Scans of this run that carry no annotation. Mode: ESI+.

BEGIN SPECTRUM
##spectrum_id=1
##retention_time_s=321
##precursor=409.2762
137.0566 / 38
207.0824 / 37
210.1116 / 35
251.2028 / 38
271.0918 / 35
296.1190 / 38
296.9037 / 35
315.1991 / 34
316.7130 / 41
332.1457 / 41
336.1433 / 41
349.0898 / 34
390.2021 / 35
400.1945 / 33
407.1976 / 87
407.2453 / 100
407.7456 / 34
409.2757 / 60
END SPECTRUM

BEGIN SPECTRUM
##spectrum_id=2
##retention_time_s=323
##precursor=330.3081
119.0854 / 51
123.0881 / 51
131.0048 / 64
155.0309 / 56
194.0804 / 64
205.0427 / 52
206.1040 / 69
213.8518 / 62
259.0052 / 49
268.2554 / 97
270.2440 / 100
277.2167 / 63
284.2617 / 63
285.1314 / 56
285.1852 / 60
287.1881 / 53
287.2961 / 70
297.1779 / 75
END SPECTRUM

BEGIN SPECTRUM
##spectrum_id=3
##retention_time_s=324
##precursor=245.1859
103.0745 / 44
116.0389 / 38
135.0025 / 37
146.0449 / 64
160.1370 / 30
162.1173 / 58
170.8958 / 60
180.9080 / 20
184.1772 / 40
202.9848 / 29
227.1963 / 100
228.2072 / 35
243.0509 / 40
243.1438 / 46
243.2028 / 43
243.2772 / 33
END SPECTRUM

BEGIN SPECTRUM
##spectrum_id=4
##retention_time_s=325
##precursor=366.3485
103.8538 / 95
112.9916 / 77
187.1488 / 70
204.0833 / 73
211.0989 / 61
212.0367 / 82
215.0376 / 61
245.0151 / 71
248.2057 / 64
250.7673 / 63
254.1283 / 95
264.2611 / 93
286.1501 / 82
288.1970 / 70
307.2683 / 57
321.0013 / 96
339.1741 / 100
351.1855 / 64
END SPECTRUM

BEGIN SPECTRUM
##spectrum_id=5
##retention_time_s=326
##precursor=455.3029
126.0396 / 66
202.0502 / 50
215.0464 / 53
220.9666 / 49
241.0939 / 57
315.1846 / 46
320.1927 / 49
351.1223 / 43
355.1722 / 50
380.6927 / 67
407.9260 / 49
416.2595 / 47
434.1781 / 68
436.3120 / 42
452.7006 / 49
453.1857 / 43
453.2802 / 100
453.7620 / 44
END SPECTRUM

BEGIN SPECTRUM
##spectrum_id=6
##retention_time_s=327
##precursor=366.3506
113.1419 / 75
119.0137 / 100
121.1003 / 93
133.1086 / 80
153.0824 / 89
159.1061 / 89
177.0822 / 79
248.2434 / 64
272.1245 / 91
302.7159 / 82
307.1812 / 75
313.2234 / 82
324.1107 / 62
327.8833 / 96
347.2662 / 73
349.1971 / 68
349.2827 / 61
361.8222 / 71
END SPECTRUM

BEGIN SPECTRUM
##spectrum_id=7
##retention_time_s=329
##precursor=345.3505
95.0838 / 30
136.1216 / 31
165.1542 / 39
167.0751 / 44
210.1237 / 31
239.0468 / 29
251.3036 / 37
270.1554 / 40
290.2820 / 30
301.1428 / 36
308.2925 / 64
309.2671 / 39
312.7096 / 30
325.2483 / 32
326.2460 / 31
326.3047 / 100
327.1524 / 33
339.1378 / 33
END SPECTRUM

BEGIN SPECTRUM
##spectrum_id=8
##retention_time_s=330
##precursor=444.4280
95.0487 / 57
109.1018 / 71
121.0980 / 66
142.9328 / 70
145.1179 / 53
189.0701 / 80
224.1727 / 58
236.1539 / 55
258.9792 / 61
285.2586 / 67
309.2736 / 54
326.2789 / 100
393.1983 / 57
401.2373 / 67
425.3826 / 66
427.9063 / 63
441.2786 / 97
442.2967 / 87
END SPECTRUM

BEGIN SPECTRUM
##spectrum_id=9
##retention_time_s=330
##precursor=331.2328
109.0997 / 95
113.0973 / 75
117.0872 / 100
136.9491 / 82
140.1039 / 64
148.9812 / 59
149.0564 / 70
163.9771 / 57
239.1633 / 73
249.0716 / 54
259.0144 / 79
272.2458 / 71
301.1596 / 57
314.1888 / 50
314.3104 / 64
315.3009 / 52
316.1672 / 86
329.2356 / 89
END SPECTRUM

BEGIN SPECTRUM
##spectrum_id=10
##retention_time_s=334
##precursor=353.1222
137.9735 / 27
142.9398 / 24
202.9025 / 26
209.1145 / 28
218.1743 / 24
222.8936 / 24
311.1281 / 100
313.1254 / 25
313.1706 / 23
313.1952 / 34
313.2974 / 25
315.2022 / 24
331.0546 / 24
331.2972 / 23
351.1964 / 44
351.2199 / 25
351.2464 / 25
351.2787 / 58
END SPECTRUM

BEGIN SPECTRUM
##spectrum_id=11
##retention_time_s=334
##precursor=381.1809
98.9863 / 82
119.0853 / 91
171.0388 / 98
205.1195 / 80
259.2837 / 100
262.2142 / 82
262.2497 / 91
271.1177 / 85
279.1880 / 80
310.6753 / 98
331.2501 / 96
332.6532 / 82
343.1476 / 93
362.2788 / 87
363.1216 / 96
374.1708 / 87
379.2070 / 82
379.2690 / 100
END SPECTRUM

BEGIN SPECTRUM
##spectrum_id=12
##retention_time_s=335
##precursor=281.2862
93.0687 / 68
112.9895 / 77
147.1169 / 77
151.1459 / 90
152.1261 / 98
167.1419 / 78
175.0780 / 63
176.1196 / 77
185.0504 / 58
207.1622 / 72
229.0646 / 57
235.1246 / 60
247.2411 / 53
263.2437 / 78
264.2450 / 100
266.1212 / 63
279.2246 / 57
279.2545 / 53
END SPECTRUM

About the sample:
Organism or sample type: Homo sapiens
Instrument: maXis
Material: skin swab
Method: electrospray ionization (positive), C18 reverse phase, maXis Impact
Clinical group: healthy
Extract: ethanol-water (1:1)
Dataset: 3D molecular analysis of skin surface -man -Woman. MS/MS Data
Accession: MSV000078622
